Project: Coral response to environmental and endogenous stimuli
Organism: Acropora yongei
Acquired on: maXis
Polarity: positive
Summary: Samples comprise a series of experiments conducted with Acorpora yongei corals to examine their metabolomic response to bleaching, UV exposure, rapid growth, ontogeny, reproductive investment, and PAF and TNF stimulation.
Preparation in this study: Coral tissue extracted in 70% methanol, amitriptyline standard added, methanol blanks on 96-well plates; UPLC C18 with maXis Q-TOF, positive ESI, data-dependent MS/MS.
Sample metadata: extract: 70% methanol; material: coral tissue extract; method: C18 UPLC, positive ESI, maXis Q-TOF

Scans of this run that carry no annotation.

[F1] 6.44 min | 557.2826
│ mz │ Abund │
│ 95.084 │ 24 │
│ 119.083 │ 13 │
│ 123.114 │ 15 │
│ 129.092 │ 14 │
│ 132.092 │ 14 │
│ 173.080 │ 15 │
│ 191.006 │ 18 │
│ 239.238 │ 100 │
│ 240.240 │ 16 │
│ 274.022 │ 15 │
│ 307.223 │ 16 │
│ 312.330 │ 14 │
│ 313.276 │ 83 │
│ 314.277 │ 42 │
│ 329.202 │ 14 │
│ 331.279 │ 18 │
│ 387.287 │ 16 │
│ 437.256 │ 14 │

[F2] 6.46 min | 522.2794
│ mz │ Abund │
│ 104.065 │ 10 │
│ 104.108 │ 13 │
│ 106.066 │ 100 │
│ 107.067 │ 18 │
│ 108.078 │ 11 │
│ 124.077 │ 38 │
│ 124.097 │ 10 │
│ 184.072 │ 10 │
│ 210.973 │ 10 │
│ 217.122 │ 11 │
│ 219.091 │ 11 │
│ 325.235 │ 10 │
│ 361.203 │ 10 │
│ 406.226 │ 10 │
│ 423.230 │ 11 │
│ 433.290 │ 12 │
│ 443.259 │ 34 │
│ 444.253 │ 14 │

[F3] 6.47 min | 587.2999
│ mz │ Abund │
│ 107.077 │ 51 │
│ 129.056 │ 38 │
│ 183.143 │ 41 │
│ 184.073 │ 100 │
│ 261.094 │ 42 │
│ 263.010 │ 41 │
│ 270.103 │ 44 │
│ 306.004 │ 41 │
│ 309.209 │ 43 │
│ 311.178 │ 41 │
│ 371.166 │ 39 │
│ 371.217 │ 67 │
│ 379.199 │ 38 │
│ 385.198 │ 38 │
│ 387.295 │ 36 │
│ 405.700 │ 41 │
│ 443.238 │ 55 │
│ 445.296 │ 56 │

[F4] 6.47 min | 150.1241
│ mz │ Abund │
│ 88.124 │ 2 │
│ 90.981 │ 2 │
│ 91.052 │ 2 │
│ 93.066 │ 2 │
│ 94.072 │ 2 │
│ 105.073 │ 2 │
│ 106.066 │ 6 │
│ 107.075 │ 4 │
│ 108.081 │ 3 │
│ 116.064 │ 2 │
│ 118.065 │ 4 │
│ 120.081 │ 25 │
│ 121.085 │ 5 │
│ 132.078 │ 3 │
│ 133.089 │ 3 │
│ 134.098 │ 49 │
│ 135.105 │ 100 │
│ 136.110 │ 14 │

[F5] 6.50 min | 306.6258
│ mz │ Abund │
│ 118.920 │ 49 │
│ 121.102 │ 26 │
│ 123.114 │ 24 │
│ 136.931 │ 93 │
│ 142.082 │ 24 │
│ 154.944 │ 48 │
│ 158.039 │ 21 │
│ 172.953 │ 26 │
│ 183.049 │ 22 │
│ 184.074 │ 51 │
│ 192.959 │ 100 │
│ 210.966 │ 44 │
│ 215.158 │ 20 │
│ 225.093 │ 20 │
│ 228.979 │ 26 │
│ 265.118 │ 24 │
│ 267.126 │ 20 │
│ 273.870 │ 23 │

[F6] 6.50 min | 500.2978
│ mz │ Abund │
│ 106.065 │ 74 │
│ 124.076 │ 100 │
│ 125.002 │ 12 │
│ 125.077 │ 12 │
│ 162.953 │ 8 │
│ 181.029 │ 16 │
│ 182.029 │ 9 │
│ 187.033 │ 10 │
│ 204.042 │ 41 │
│ 205.049 │ 18 │
│ 223.088 │ 8 │
│ 259.196 │ 8 │
│ 260.070 │ 64 │
│ 261.073 │ 12 │
│ 261.084 │ 15 │
│ 262.075 │ 9 │
│ 285.031 │ 9 │
│ 459.248 │ 12 │

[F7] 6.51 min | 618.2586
│ mz │ Abund │
│ 184.075 │ 15 │
│ 198.978 │ 12 │
│ 216.990 │ 22 │
│ 235.008 │ 15 │
│ 255.159 │ 18 │
│ 263.123 │ 15 │
│ 267.125 │ 15 │
│ 291.162 │ 15 │
│ 317.234 │ 14 │
│ 347.211 │ 14 │
│ 353.154 │ 16 │
│ 411.125 │ 14 │
│ 445.198 │ 13 │
│ 513.233 │ 68 │
│ 513.274 │ 15 │
│ 531.244 │ 100 │
│ 532.248 │ 36 │
│ 540.023 │ 16 │

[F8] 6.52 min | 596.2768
│ mz │ Abund │
│ 104.108 │ 10 │
│ 120.969 │ 8 │
│ 122.099 │ 6 │
│ 146.979 │ 8 │
│ 147.124 │ 6 │
│ 191.182 │ 6 │
│ 195.007 │ 7 │
│ 207.999 │ 39 │
│ 389.304 │ 14 │
│ 390.316 │ 6 │
│ 429.295 │ 6 │
│ 491.248 │ 21 │
│ 492.259 │ 6 │
│ 509.263 │ 100 │
│ 510.269 │ 34 │
│ 510.372 │ 7 │
│ 535.276 │ 12 │
│ 536.283 │ 11 │

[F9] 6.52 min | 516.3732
│ mz │ Abund │
│ 97.065 │ 25 │
│ 104.106 │ 100 │
│ 105.117 │ 31 │
│ 109.105 │ 27 │
│ 132.101 │ 51 │
│ 134.106 │ 27 │
│ 135.119 │ 31 │
│ 178.112 │ 31 │
│ 202.039 │ 32 │
│ 241.057 │ 38 │
│ 330.156 │ 27 │
│ 362.301 │ 29 │
│ 363.218 │ 28 │
│ 382.165 │ 34 │
│ 407.912 │ 31 │
│ 418.857 │ 30 │
│ 471.873 │ 33 │
│ 514.316 │ 27 │

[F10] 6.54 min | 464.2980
│ mz │ Abund │
│ 123.940 │ 10 │
│ 124.020 │ 9 │
│ 124.119 │ 9 │
│ 130.014 │ 9 │
│ 142.028 │ 9 │
│ 149.135 │ 9 │
│ 163.109 │ 9 │
│ 227.114 │ 10 │
│ 259.088 │ 11 │
│ 277.112 │ 10 │
│ 292.300 │ 100 │
│ 310.315 │ 48 │
│ 318.221 │ 9 │
│ 333.208 │ 10 │
│ 367.220 │ 9 │
│ 383.217 │ 9 │
│ 390.281 │ 29 │
│ 445.286 │ 16 │

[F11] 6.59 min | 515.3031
│ mz │ Abund │
│ 123.042 │ 74 │
│ 132.993 │ 100 │
│ 158.964 │ 69 │
│ 184.079 │ 69 │
│ 203.053 │ 72 │
│ 247.209 │ 68 │
│ 253.120 │ 72 │
│ 275.154 │ 78 │
│ 293.109 │ 76 │
│ 302.897 │ 67 │
│ 303.205 │ 78 │
│ 318.879 │ 85 │
│ 335.213 │ 68 │
│ 346.241 │ 73 │
│ 370.664 │ 59 │
│ 386.203 │ 64 │
│ 459.252 │ 66 │
│ 513.301 │ 62 │

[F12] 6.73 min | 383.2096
│ mz │ Abund │
│ 109.067 │ 17 │
│ 135.078 │ 19 │
│ 135.124 │ 19 │
│ 157.098 │ 16 │
│ 161.097 │ 18 │
│ 167.075 │ 17 │
│ 179.147 │ 18 │
│ 195.135 │ 16 │
│ 205.092 │ 17 │
│ 241.163 │ 17 │
│ 241.933 │ 19 │
│ 257.123 │ 27 │
│ 259.123 │ 17 │
│ 265.082 │ 18 │
│ 324.326 │ 100 │
│ 325.110 │ 15 │
│ 325.326 │ 29 │
│ 327.158 │ 21 │

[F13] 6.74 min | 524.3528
│ mz │ Abund │
│ 135.117 │ 10 │
│ 180.115 │ 9 │
│ 184.073 │ 100 │
│ 185.076 │ 16 │
│ 242.996 │ 11 │
│ 276.933 │ 9 │
│ 287.072 │ 9 │
│ 289.160 │ 10 │
│ 294.945 │ 9 │
│ 299.133 │ 9 │
│ 300.922 │ 10 │
│ 309.243 │ 10 │
│ 337.278 │ 10 │
│ 341.313 │ 9 │
│ 384.847 │ 10 │
│ 391.231 │ 9 │
│ 436.234 │ 9 │
│ 521.398 │ 15 │

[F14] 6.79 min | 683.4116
│ mz │ Abund │
│ 104.110 │ 66 │
│ 105.030 │ 66 │
│ 123.046 │ 65 │
│ 304.925 │ 88 │
│ 319.226 │ 68 │
│ 335.122 │ 100 │
│ 337.135 │ 64 │
│ 342.156 │ 84 │
│ 348.142 │ 65 │
│ 363.194 │ 85 │
│ 365.090 │ 70 │
│ 371.185 │ 68 │
│ 372.224 │ 66 │
│ 374.244 │ 91 │
│ 397.229 │ 74 │
│ 447.836 │ 78 │
│ 482.092 │ 76 │
│ 637.086 │ 68 │

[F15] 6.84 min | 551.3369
│ mz │ Abund │
│ 99.048 │ 14 │
│ 105.116 │ 15 │
│ 124.073 │ 15 │
│ 125.003 │ 17 │
│ 154.100 │ 14 │
│ 180.981 │ 14 │
│ 184.075 │ 100 │
│ 207.060 │ 14 │
│ 208.000 │ 18 │
│ 254.896 │ 14 │
│ 289.153 │ 15 │
│ 319.216 │ 15 │
│ 339.211 │ 14 │
│ 367.327 │ 14 │
│ 461.265 │ 19 │
│ 489.272 │ 15 │
│ 508.945 │ 15 │
│ 549.346 │ 22 │

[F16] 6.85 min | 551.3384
│ mz │ Abund │
│ 97.100 │ 16 │
│ 107.967 │ 14 │
│ 179.074 │ 14 │
│ 184.075 │ 100 │
│ 185.071 │ 17 │
│ 215.065 │ 14 │
│ 259.120 │ 14 │
│ 277.171 │ 16 │
│ 281.128 │ 15 │
│ 309.138 │ 16 │
│ 312.971 │ 15 │
│ 341.310 │ 17 │
│ 357.171 │ 14 │
│ 367.311 │ 14 │
│ 368.238 │ 14 │
│ 402.180 │ 14 │
│ 447.272 │ 14 │
│ 451.495 │ 17 │

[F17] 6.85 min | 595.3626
│ mz │ Abund │
│ 104.104 │ 90 │
│ 121.102 │ 71 │
│ 159.015 │ 76 │
│ 179.077 │ 89 │
│ 181.085 │ 69 │
│ 229.984 │ 70 │
│ 231.120 │ 73 │
│ 295.146 │ 74 │
│ 319.248 │ 89 │
│ 320.903 │ 70 │
│ 328.213 │ 100 │
│ 354.026 │ 77 │
│ 371.158 │ 84 │
│ 377.248 │ 80 │
│ 389.301 │ 81 │
│ 391.831 │ 90 │
│ 455.245 │ 66 │
│ 472.834 │ 69 │

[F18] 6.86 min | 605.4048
│ mz │ Abund │
│ 104.110 │ 10 │
│ 107.967 │ 10 │
│ 143.106 │ 9 │
│ 158.977 │ 9 │
│ 181.048 │ 9 │
│ 183.892 │ 11 │
│ 184.076 │ 100 │
│ 198.979 │ 9 │
│ 221.152 │ 9 │
│ 237.103 │ 9 │
│ 265.074 │ 10 │
│ 266.907 │ 9 │
│ 303.159 │ 10 │
│ 333.164 │ 9 │
│ 357.137 │ 9 │
│ 392.257 │ 9 │
│ 457.328 │ 9 │
│ 497.152 │ 11 │

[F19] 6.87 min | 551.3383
│ mz │ Abund │
│ 105.109 │ 18 │
│ 165.056 │ 16 │
│ 181.051 │ 18 │
│ 183.067 │ 16 │
│ 184.075 │ 100 │
│ 185.081 │ 14 │
│ 262.933 │ 18 │
│ 263.165 │ 16 │
│ 277.138 │ 14 │
│ 325.167 │ 17 │
│ 325.256 │ 14 │
│ 359.216 │ 14 │
│ 433.188 │ 15 │
│ 437.244 │ 15 │
│ 447.141 │ 17 │
│ 475.290 │ 14 │
│ 490.324 │ 14 │
│ 510.427 │ 14 │

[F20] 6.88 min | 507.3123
│ mz │ Abund │
│ 134.997 │ 75 │
│ 150.069 │ 70 │
│ 163.111 │ 75 │
│ 205.126 │ 73 │
│ 219.103 │ 78 │
│ 221.122 │ 84 │
│ 226.251 │ 100 │
│ 226.961 │ 78 │
│ 261.126 │ 74 │
│ 276.956 │ 71 │
│ 279.123 │ 69 │
│ 322.924 │ 71 │
│ 333.244 │ 74 │
│ 364.270 │ 73 │
│ 371.165 │ 81 │
│ 444.322 │ 99 │
│ 460.290 │ 73 │
│ 505.335 │ 70 │

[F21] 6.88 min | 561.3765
│ mz │ Abund │
│ 104.106 │ 35 │
│ 161.130 │ 26 │
│ 173.046 │ 22 │
│ 193.121 │ 31 │
│ 195.004 │ 100 │
│ 231.120 │ 28 │
│ 248.223 │ 23 │
│ 257.029 │ 35 │
│ 284.176 │ 28 │
│ 291.264 │ 23 │
│ 307.265 │ 25 │
│ 334.182 │ 33 │
│ 363.214 │ 23 │
│ 365.306 │ 25 │
│ 366.323 │ 28 │
│ 374.023 │ 28 │
│ 415.227 │ 25 │
│ 559.293 │ 25 │

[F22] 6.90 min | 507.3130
│ mz │ Abund │
│ 121.064 │ 94 │
│ 127.074 │ 100 │
│ 132.106 │ 90 │
│ 152.043 │ 79 │
│ 203.101 │ 78 │
│ 211.899 │ 100 │
│ 239.143 │ 75 │
│ 249.114 │ 75 │
│ 286.041 │ 81 │
│ 315.808 │ 85 │
│ 322.999 │ 81 │
│ 331.253 │ 78 │
│ 375.248 │ 85 │
│ 379.234 │ 75 │
│ 403.163 │ 75 │
│ 415.357 │ 75 │
│ 490.364 │ 85 │
│ 505.360 │ 88 │

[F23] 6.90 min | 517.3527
│ mz │ Abund │
│ 104.107 │ 69 │
│ 107.966 │ 70 │
│ 155.007 │ 61 │
│ 189.050 │ 64 │
│ 253.154 │ 66 │
│ 268.050 │ 53 │
│ 289.034 │ 68 │
│ 318.203 │ 69 │
│ 343.848 │ 58 │
│ 360.262 │ 80 │
│ 377.669 │ 82 │
│ 379.172 │ 58 │
│ 408.768 │ 52 │
│ 426.791 │ 77 │
│ 457.302 │ 56 │
│ 459.335 │ 76 │
│ 505.354 │ 53 │
│ 515.338 │ 100 │

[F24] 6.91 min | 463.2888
│ mz │ Abund │
│ 133.087 │ 62 │
│ 149.101 │ 63 │
│ 155.013 │ 73 │
│ 166.060 │ 55 │
│ 181.048 │ 63 │
│ 211.158 │ 58 │
│ 216.141 │ 62 │
│ 279.159 │ 64 │
│ 289.146 │ 57 │
│ 294.316 │ 71 │
│ 312.133 │ 64 │
│ 365.174 │ 60 │
│ 405.286 │ 57 │
│ 405.327 │ 100 │
│ 443.312 │ 61 │
│ 447.013 │ 58 │
│ 460.307 │ 61 │
│ 461.319 │ 92 │

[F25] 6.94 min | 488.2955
│ mz │ Abund │
│ 120.966 │ 14 │
│ 145.998 │ 11 │
│ 176.993 │ 84 │
│ 194.957 │ 4 │
│ 195.002 │ 6 │
│ 214.963 │ 4 │
│ 241.048 │ 4 │
│ 271.108 │ 4 │
│ 347.294 │ 6 │
│ 363.969 │ 4 │
│ 365.307 │ 9 │
│ 366.303 │ 6 │
│ 427.259 │ 10 │
│ 445.270 │ 100 │
│ 445.417 │ 4 │
│ 446.273 │ 28 │
│ 447.270 │ 5 │
│ 463.271 │ 4 │

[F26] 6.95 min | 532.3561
│ mz │ Abund │
│ 104.107 │ 35 │
│ 105.114 │ 7 │
│ 138.029 │ 5 │
│ 146.985 │ 5 │
│ 158.975 │ 5 │
│ 177.109 │ 5 │
│ 221.025 │ 6 │
│ 237.088 │ 5 │
│ 266.020 │ 5 │
│ 275.200 │ 5 │
│ 321.249 │ 5 │
│ 429.377 │ 5 │
│ 451.270 │ 5 │
│ 473.299 │ 100 │
│ 473.401 │ 5 │
│ 474.303 │ 40 │
│ 475.294 │ 9 │
│ 487.200 │ 5 │

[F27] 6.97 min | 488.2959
│ mz │ Abund │
│ 97.069 │ 6 │
│ 104.108 │ 4 │
│ 120.967 │ 10 │
│ 145.998 │ 8 │
│ 176.993 │ 41 │
│ 193.097 │ 4 │
│ 195.006 │ 18 │
│ 195.176 │ 4 │
│ 198.045 │ 4 │
│ 209.075 │ 4 │
│ 303.967 │ 4 │
│ 359.270 │ 4 │
│ 365.302 │ 6 │
│ 427.261 │ 9 │
│ 428.250 │ 4 │
│ 445.271 │ 100 │
│ 446.268 │ 18 │
│ 447.274 │ 10 │

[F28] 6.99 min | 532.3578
│ mz │ Abund │
│ 104.107 │ 45 │
│ 179.144 │ 11 │
│ 193.052 │ 11 │
│ 200.960 │ 11 │
│ 207.960 │ 13 │
│ 216.024 │ 13 │
│ 220.023 │ 12 │
│ 309.068 │ 11 │
│ 336.004 │ 16 │
│ 362.271 │ 12 │
│ 367.326 │ 13 │
│ 399.241 │ 11 │
│ 417.290 │ 11 │
│ 448.295 │ 11 │
│ 471.291 │ 16 │
│ 473.300 │ 100 │
│ 474.304 │ 23 │
│ 475.354 │ 12 │

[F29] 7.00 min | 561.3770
│ mz │ Abund │
│ 176.974 │ 67 │
│ 176.995 │ 100 │
│ 195.007 │ 65 │
│ 207.137 │ 72 │
│ 219.964 │ 68 │
│ 221.037 │ 74 │
│ 233.149 │ 74 │
│ 234.049 │ 83 │
│ 240.909 │ 68 │
│ 254.013 │ 71 │
│ 269.038 │ 63 │
│ 303.232 │ 71 │
│ 376.209 │ 69 │
│ 469.754 │ 68 │
│ 513.273 │ 65 │
│ 517.090 │ 83 │
│ 517.828 │ 68 │
│ 559.298 │ 96 │

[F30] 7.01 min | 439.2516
│ mz │ Abund │
│ 109.063 │ 17 │
│ 137.032 │ 18 │
│ 138.059 │ 20 │
│ 165.046 │ 17 │
│ 192.182 │ 19 │
│ 194.095 │ 18 │
│ 239.090 │ 18 │
│ 245.088 │ 17 │
│ 246.986 │ 23 │
│ 262.872 │ 17 │
│ 319.187 │ 19 │
│ 328.910 │ 19 │
│ 337.062 │ 20 │
│ 351.219 │ 100 │
│ 369.125 │ 17 │
│ 395.242 │ 20 │
│ 403.239 │ 19 │
│ 437.245 │ 18 │

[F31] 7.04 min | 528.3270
│ mz │ Abund │
│ 54.933 │ 8 │
│ 106.066 │ 82 │
│ 107.065 │ 7 │
│ 113.061 │ 7 │
│ 124.076 │ 100 │
│ 125.000 │ 12 │
│ 181.028 │ 28 │
│ 186.035 │ 20 │
│ 204.043 │ 51 │
│ 222.044 │ 7 │
│ 231.057 │ 6 │
│ 256.124 │ 7 │
│ 260.072 │ 29 │
│ 261.064 │ 10 │
│ 261.235 │ 8 │
│ 466.688 │ 7 │
│ 510.328 │ 7 │
│ 525.363 │ 7 │

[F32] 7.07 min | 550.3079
│ mz │ Abund │
│ 97.065 │ 12 │
│ 106.065 │ 100 │
│ 115.076 │ 14 │
│ 123.117 │ 14 │
│ 124.074 │ 42 │
│ 125.074 │ 18 │
│ 169.046 │ 14 │
│ 177.091 │ 13 │
│ 215.138 │ 17 │
│ 221.114 │ 13 │
│ 270.843 │ 13 │
│ 275.200 │ 15 │
│ 372.892 │ 15 │
│ 382.811 │ 13 │
│ 402.248 │ 13 │
│ 415.820 │ 14 │
│ 436.753 │ 13 │
│ 471.282 │ 27 │

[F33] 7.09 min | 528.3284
│ mz │ Abund │
│ 106.065 │ 93 │
│ 107.071 │ 9 │
│ 124.076 │ 100 │
│ 124.998 │ 20 │
│ 158.962 │ 9 │
│ 163.012 │ 9 │
│ 181.029 │ 18 │
│ 186.031 │ 11 │
│ 204.044 │ 78 │
│ 220.933 │ 12 │
│ 244.070 │ 10 │
│ 247.095 │ 10 │
│ 260.069 │ 27 │
│ 261.076 │ 9 │
│ 284.018 │ 10 │
│ 381.251 │ 10 │
│ 405.259 │ 11 │
│ 526.371 │ 10 │

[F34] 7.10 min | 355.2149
│ mz │ Abund │
│ 105.071 │ 27 │
│ 119.091 │ 23 │
│ 128.061 │ 22 │
│ 129.068 │ 22 │
│ 133.101 │ 41 │
│ 134.098 │ 100 │
│ 145.062 │ 23 │
│ 145.104 │ 25 │
│ 146.096 │ 55 │
│ 169.099 │ 22 │
│ 171.116 │ 24 │
│ 173.140 │ 25 │
│ 190.151 │ 23 │
│ 212.139 │ 21 │
│ 247.154 │ 25 │
│ 265.212 │ 21 │
│ 325.234 │ 21 │
│ 355.218 │ 21 │

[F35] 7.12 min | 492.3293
│ mz │ Abund │
│ 164.009 │ 14 │
│ 267.935 │ 17 │
│ 308.882 │ 18 │
│ 317.142 │ 19 │
│ 319.204 │ 17 │
│ 320.333 │ 100 │
│ 338.337 │ 30 │
│ 339.349 │ 24 │
│ 340.362 │ 26 │
│ 355.210 │ 19 │
│ 372.101 │ 15 │
│ 373.197 │ 16 │
│ 375.259 │ 17 │
│ 393.313 │ 23 │
│ 417.326 │ 15 │
│ 419.306 │ 15 │
│ 428.202 │ 20 │
│ 432.322 │ 19 │

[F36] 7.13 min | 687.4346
│ mz │ Abund │
│ 141.092 │ 8 │
│ 184.079 │ 9 │
│ 247.133 │ 8 │
│ 278.096 │ 9 │
│ 285.150 │ 7 │
│ 301.139 │ 7 │
│ 335.209 │ 8 │
│ 337.282 │ 11 │
│ 355.226 │ 100 │
│ 355.290 │ 7 │
│ 356.234 │ 19 │
│ 358.233 │ 8 │
│ 413.284 │ 8 │
│ 422.666 │ 10 │
│ 507.339 │ 7 │
│ 511.250 │ 7 │
│ 519.146 │ 10 │
│ 651.870 │ 7 │

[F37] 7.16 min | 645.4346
│ mz │ Abund │
│ 104.107 │ 100 │
│ 105.112 │ 25 │
│ 132.103 │ 51 │
│ 135.006 │ 23 │
│ 184.081 │ 55 │
│ 251.934 │ 27 │
│ 255.144 │ 28 │
│ 306.858 │ 26 │
│ 337.196 │ 27 │
│ 389.258 │ 25 │
│ 399.261 │ 29 │
│ 431.203 │ 24 │
│ 447.795 │ 24 │
│ 502.305 │ 25 │
│ 511.152 │ 30 │
│ 589.382 │ 25 │
│ 642.212 │ 25 │
│ 643.451 │ 27 │

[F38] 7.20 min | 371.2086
│ mz │ Abund │
│ 119.091 │ 12 │
│ 133.084 │ 12 │
│ 135.117 │ 11 │
│ 159.117 │ 11 │
│ 162.025 │ 11 │
│ 164.081 │ 13 │
│ 164.106 │ 11 │
│ 193.088 │ 13 │
│ 205.082 │ 12 │
│ 206.113 │ 13 │
│ 215.091 │ 12 │
│ 236.907 │ 12 │
│ 237.897 │ 13 │
│ 245.115 │ 100 │
│ 246.119 │ 23 │
│ 323.188 │ 11 │
│ 328.260 │ 12 │
│ 330.246 │ 13 │

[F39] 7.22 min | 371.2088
│ mz │ Abund │
│ 99.081 │ 14 │
│ 105.069 │ 11 │
│ 111.045 │ 12 │
│ 133.057 │ 12 │
│ 144.080 │ 13 │
│ 166.083 │ 10 │
│ 179.032 │ 11 │
│ 184.126 │ 14 │
│ 199.108 │ 10 │
│ 228.932 │ 10 │
│ 243.101 │ 11 │
│ 245.116 │ 100 │
│ 246.120 │ 10 │
│ 259.057 │ 19 │
│ 261.142 │ 11 │
│ 275.144 │ 11 │
│ 325.225 │ 11 │
│ 333.161 │ 10 │

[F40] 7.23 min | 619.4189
│ mz │ Abund │
│ 120.991 │ 67 │
│ 143.104 │ 73 │
│ 193.091 │ 90 │
│ 205.092 │ 73 │
│ 211.103 │ 73 │
│ 233.109 │ 63 │
│ 262.914 │ 89 │
│ 287.160 │ 79 │
│ 335.220 │ 79 │
│ 349.174 │ 73 │
│ 351.881 │ 83 │
│ 360.285 │ 77 │
│ 361.128 │ 63 │
│ 372.244 │ 67 │
│ 429.254 │ 67 │
│ 434.179 │ 100 │
│ 440.852 │ 66 │
│ 550.817 │ 67 │

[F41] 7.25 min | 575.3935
│ mz │ Abund │
│ 107.973 │ 76 │
│ 139.067 │ 80 │
│ 164.918 │ 64 │
│ 205.089 │ 70 │
│ 226.952 │ 76 │
│ 256.121 │ 61 │
│ 304.905 │ 100 │
│ 305.131 │ 63 │
│ 319.116 │ 67 │
│ 349.272 │ 67 │
│ 360.062 │ 90 │
│ 372.901 │ 79 │
│ 387.252 │ 72 │
│ 425.284 │ 64 │
│ 456.831 │ 71 │
│ 460.244 │ 70 │
│ 460.808 │ 95 │
│ 519.323 │ 62 │

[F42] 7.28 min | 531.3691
│ mz │ Abund │
│ 107.967 │ 85 │
│ 124.082 │ 82 │
│ 124.997 │ 93 │
│ 174.003 │ 82 │
│ 203.107 │ 84 │
│ 263.204 │ 100 │
│ 283.030 │ 90 │
│ 367.216 │ 98 │
│ 421.190 │ 90 │
│ 431.504 │ 84 │
│ 445.296 │ 80 │
│ 447.142 │ 84 │
│ 469.266 │ 82 │
│ 473.311 │ 79 │
│ 513.426 │ 74 │
│ 528.328 │ 79 │
│ 529.286 │ 100 │
│ 529.349 │ 74 │

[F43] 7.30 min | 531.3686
│ mz │ Abund │
│ 153.091 │ 90 │
│ 205.160 │ 74 │
│ 207.178 │ 65 │
│ 252.089 │ 58 │
│ 262.924 │ 85 │
│ 265.129 │ 72 │
│ 276.205 │ 99 │
│ 276.913 │ 75 │
│ 287.201 │ 77 │
│ 341.701 │ 65 │
│ 353.208 │ 67 │
│ 365.837 │ 75 │
│ 367.212 │ 80 │
│ 392.214 │ 85 │
│ 399.910 │ 61 │
│ 471.303 │ 74 │
│ 473.319 │ 100 │
│ 527.533 │ 61 │

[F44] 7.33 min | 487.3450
│ mz │ Abund │
│ 161.135 │ 22 │
│ 163.111 │ 23 │
│ 187.107 │ 20 │
│ 191.045 │ 22 │
│ 226.946 │ 22 │
│ 246.086 │ 27 │
│ 253.138 │ 21 │
│ 282.120 │ 23 │
│ 316.197 │ 20 │
│ 318.157 │ 24 │
│ 351.194 │ 19 │
│ 367.196 │ 100 │
│ 367.246 │ 22 │
│ 368.200 │ 26 │
│ 421.288 │ 20 │
│ 446.288 │ 20 │
│ 471.324 │ 20 │
│ 485.256 │ 25 │

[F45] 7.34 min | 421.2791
│ mz │ Abund │
│ 91.050 │ 18 │
│ 97.969 │ 18 │
│ 107.083 │ 19 │
│ 123.112 │ 19 │
│ 124.073 │ 18 │
│ 125.103 │ 19 │
│ 131.003 │ 21 │
│ 135.117 │ 20 │
│ 152.009 │ 19 │
│ 167.082 │ 20 │
│ 223.098 │ 21 │
│ 240.891 │ 18 │
│ 278.896 │ 21 │
│ 332.193 │ 28 │
│ 385.264 │ 31 │
│ 403.283 │ 100 │
│ 404.280 │ 30 │
│ 404.350 │ 22 │

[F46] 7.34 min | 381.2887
│ mz │ Abund │
│ 95.084 │ 26 │
│ 111.118 │ 27 │
│ 121.099 │ 27 │
│ 123.081 │ 32 │
│ 133.105 │ 28 │
│ 153.128 │ 37 │
│ 163.152 │ 22 │
│ 165.163 │ 24 │
│ 167.144 │ 26 │
│ 179.143 │ 100 │
│ 191.144 │ 22 │
│ 207.171 │ 25 │
│ 293.207 │ 30 │
│ 293.282 │ 25 │
│ 303.273 │ 50 │
│ 321.277 │ 23 │
│ 331.260 │ 26 │
│ 349.275 │ 80 │

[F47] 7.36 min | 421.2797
│ mz │ Abund │
│ 135.008 │ 21 │
│ 149.030 │ 18 │
│ 159.007 │ 14 │
│ 159.120 │ 16 │
│ 160.123 │ 15 │
│ 189.091 │ 15 │
│ 192.177 │ 17 │
│ 193.171 │ 17 │
│ 220.960 │ 15 │
│ 259.164 │ 17 │
│ 265.137 │ 17 │
│ 291.190 │ 15 │
│ 295.126 │ 20 │
│ 333.206 │ 16 │
│ 381.205 │ 16 │
│ 385.273 │ 20 │
│ 403.284 │ 100 │
│ 404.283 │ 25 │

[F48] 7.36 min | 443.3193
│ mz │ Abund │
│ 109.099 │ 53 │
│ 151.156 │ 58 │
│ 155.109 │ 63 │
│ 158.962 │ 72 │
│ 189.023 │ 90 │
│ 222.919 │ 65 │
│ 240.934 │ 74 │
│ 248.926 │ 64 │
│ 255.124 │ 56 │
│ 261.129 │ 50 │
│ 291.051 │ 54 │
│ 312.876 │ 54 │
│ 333.124 │ 58 │
│ 360.889 │ 53 │
│ 379.199 │ 54 │
│ 397.183 │ 58 │
│ 441.261 │ 100 │
│ 441.292 │ 65 │

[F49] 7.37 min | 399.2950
│ mz │ Abund │
│ 91.053 │ 86 │
│ 97.063 │ 81 │
│ 107.089 │ 70 │
│ 129.090 │ 95 │
│ 139.076 │ 88 │
│ 165.046 │ 78 │
│ 169.108 │ 86 │
│ 197.113 │ 86 │
│ 204.075 │ 75 │
│ 247.127 │ 72 │
│ 262.978 │ 88 │
│ 267.116 │ 91 │
│ 294.873 │ 80 │
│ 310.168 │ 72 │
│ 317.180 │ 91 │
│ 320.878 │ 100 │
│ 329.206 │ 78 │
│ 337.238 │ 77 │

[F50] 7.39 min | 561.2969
│ mz │ Abund │
│ 104.109 │ 14 │
│ 107.964 │ 11 │
│ 135.004 │ 10 │
│ 136.123 │ 11 │
│ 153.058 │ 11 │
│ 164.081 │ 11 │
│ 176.992 │ 12 │
│ 193.116 │ 12 │
│ 195.005 │ 100 │
│ 196.004 │ 17 │
│ 288.927 │ 11 │
│ 303.225 │ 10 │
│ 307.139 │ 10 │
│ 367.324 │ 22 │
│ 367.383 │ 10 │
│ 368.322 │ 23 │
│ 462.333 │ 10 │
│ 537.137 │ 13 │

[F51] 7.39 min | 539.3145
│ mz │ Abund │
│ 97.102 │ 24 │
│ 105.034 │ 13 │
│ 109.101 │ 13 │
│ 115.107 │ 15 │
│ 124.076 │ 27 │
│ 151.149 │ 14 │
│ 157.088 │ 14 │
│ 158.967 │ 17 │
│ 173.023 │ 16 │
│ 177.157 │ 14 │
│ 181.163 │ 16 │
│ 193.199 │ 16 │
│ 194.201 │ 16 │
│ 244.098 │ 14 │
│ 363.282 │ 14 │
│ 367.324 │ 100 │
│ 368.321 │ 36 │
│ 536.386 │ 14 │

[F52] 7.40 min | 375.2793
│ mz │ Abund │
│ 91.051 │ 22 │
│ 108.088 │ 24 │
│ 119.087 │ 24 │
│ 122.068 │ 26 │
│ 123.081 │ 41 │
│ 124.086 │ 20 │
│ 145.099 │ 30 │
│ 161.132 │ 22 │
│ 175.149 │ 22 │
│ 177.883 │ 22 │
│ 179.142 │ 100 │
│ 187.153 │ 21 │
│ 223.098 │ 22 │
│ 273.891 │ 20 │
│ 294.910 │ 23 │
│ 317.249 │ 23 │
│ 319.228 │ 20 │
│ 375.285 │ 25 │

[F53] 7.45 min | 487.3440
│ mz │ Abund │
│ 101.060 │ 97 │
│ 131.042 │ 72 │
│ 183.981 │ 94 │
│ 199.099 │ 91 │
│ 216.105 │ 77 │
│ 234.094 │ 80 │
│ 235.131 │ 71 │
│ 238.958 │ 75 │
│ 292.856 │ 100 │
│ 294.896 │ 88 │
│ 300.911 │ 71 │
│ 307.157 │ 80 │
│ 332.296 │ 71 │
│ 333.226 │ 85 │
│ 352.859 │ 88 │
│ 375.202 │ 100 │
│ 409.223 │ 74 │
│ 445.275 │ 74 │

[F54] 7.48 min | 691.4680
│ mz │ Abund │
│ 184.073 │ 9 │
│ 196.092 │ 6 │
│ 253.107 │ 6 │
│ 262.923 │ 6 │
│ 283.137 │ 5 │
│ 320.761 │ 4 │
│ 326.219 │ 5 │
│ 355.215 │ 6 │
│ 357.241 │ 100 │
│ 358.242 │ 30 │
│ 359.243 │ 10 │
│ 361.178 │ 5 │
│ 400.216 │ 5 │
│ 402.181 │ 5 │
│ 473.128 │ 5 │
│ 486.893 │ 6 │
│ 559.289 │ 5 │
│ 566.437 │ 5 │

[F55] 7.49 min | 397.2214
│ mz │ Abund │
│ 91.055 │ 45 │
│ 110.971 │ 26 │
│ 111.114 │ 31 │
│ 124.033 │ 28 │
│ 150.057 │ 31 │
│ 153.061 │ 34 │
│ 171.036 │ 41 │
│ 189.088 │ 30 │
│ 195.076 │ 28 │
│ 203.175 │ 33 │
│ 231.172 │ 38 │
│ 269.130 │ 33 │
│ 271.132 │ 100 │
│ 287.126 │ 28 │
│ 291.200 │ 28 │
│ 341.183 │ 50 │
│ 343.188 │ 28 │
│ 395.302 │ 28 │

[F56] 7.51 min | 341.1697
│ mz │ Abund │
│ 105.085 │ 66 │
│ 110.977 │ 96 │
│ 129.994 │ 64 │
│ 145.039 │ 63 │
│ 148.004 │ 73 │
│ 155.022 │ 76 │
│ 159.045 │ 63 │
│ 165.025 │ 96 │
│ 169.103 │ 67 │
│ 171.123 │ 69 │
│ 178.037 │ 64 │
│ 191.080 │ 71 │
│ 197.091 │ 64 │
│ 211.062 │ 100 │
│ 223.071 │ 99 │
│ 233.084 │ 80 │
│ 249.079 │ 65 │
│ 303.121 │ 69 │

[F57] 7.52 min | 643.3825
│ mz │ Abund │
│ 111.045 │ 7 │
│ 119.087 │ 6 │
│ 150.126 │ 7 │
│ 157.086 │ 6 │
│ 179.069 │ 6 │
│ 207.097 │ 7 │
│ 293.184 │ 6 │
│ 309.149 │ 8 │
│ 325.203 │ 6 │
│ 340.223 │ 7 │
│ 341.179 │ 100 │
│ 342.185 │ 35 │
│ 343.187 │ 5 │
│ 345.163 │ 10 │
│ 347.195 │ 5 │
│ 348.209 │ 8 │
│ 359.195 │ 18 │
│ 360.190 │ 5 │

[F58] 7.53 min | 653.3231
│ mz │ Abund │
│ 149.135 │ 29 │
│ 158.968 │ 28 │
│ 195.118 │ 28 │
│ 243.145 │ 28 │
│ 347.196 │ 44 │
│ 348.195 │ 49 │
│ 397.215 │ 31 │
│ 531.331 │ 54 │
│ 549.343 │ 36 │
│ 575.310 │ 100 │
│ 576.315 │ 63 │
│ 577.308 │ 32 │
│ 591.337 │ 33 │
│ 593.333 │ 82 │
│ 594.332 │ 41 │
│ 610.366 │ 45 │
│ 635.334 │ 63 │
│ 636.341 │ 84 │

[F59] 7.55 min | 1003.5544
│ mz │ Abund │
│ 164.081 │ 17 │
│ 167.067 │ 3 │
│ 181.087 │ 3 │
│ 193.085 │ 4 │
│ 215.142 │ 5 │
│ 216.144 │ 3 │
│ 217.118 │ 5 │
│ 218.090 │ 3 │
│ 244.107 │ 5 │
│ 245.116 │ 44 │
│ 246.120 │ 9 │
│ 355.225 │ 12 │
│ 356.240 │ 5 │
│ 373.236 │ 100 │
│ 374.238 │ 25 │
│ 375.246 │ 5 │
│ 653.344 │ 9 │
│ 654.350 │ 4 │

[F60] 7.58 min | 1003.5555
│ mz │ Abund │
│ 121.032 │ 11 │
│ 164.082 │ 18 │
│ 181.085 │ 17 │
│ 183.062 │ 15 │
│ 189.132 │ 12 │
│ 193.083 │ 41 │
│ 215.142 │ 25 │
│ 245.113 │ 35 │
│ 355.221 │ 21 │
│ 369.220 │ 12 │
│ 371.172 │ 12 │
│ 371.264 │ 10 │
│ 373.236 │ 100 │
│ 374.232 │ 25 │
│ 375.241 │ 13 │
│ 377.186 │ 11 │
│ 647.394 │ 10 │
│ 653.360 │ 22 │
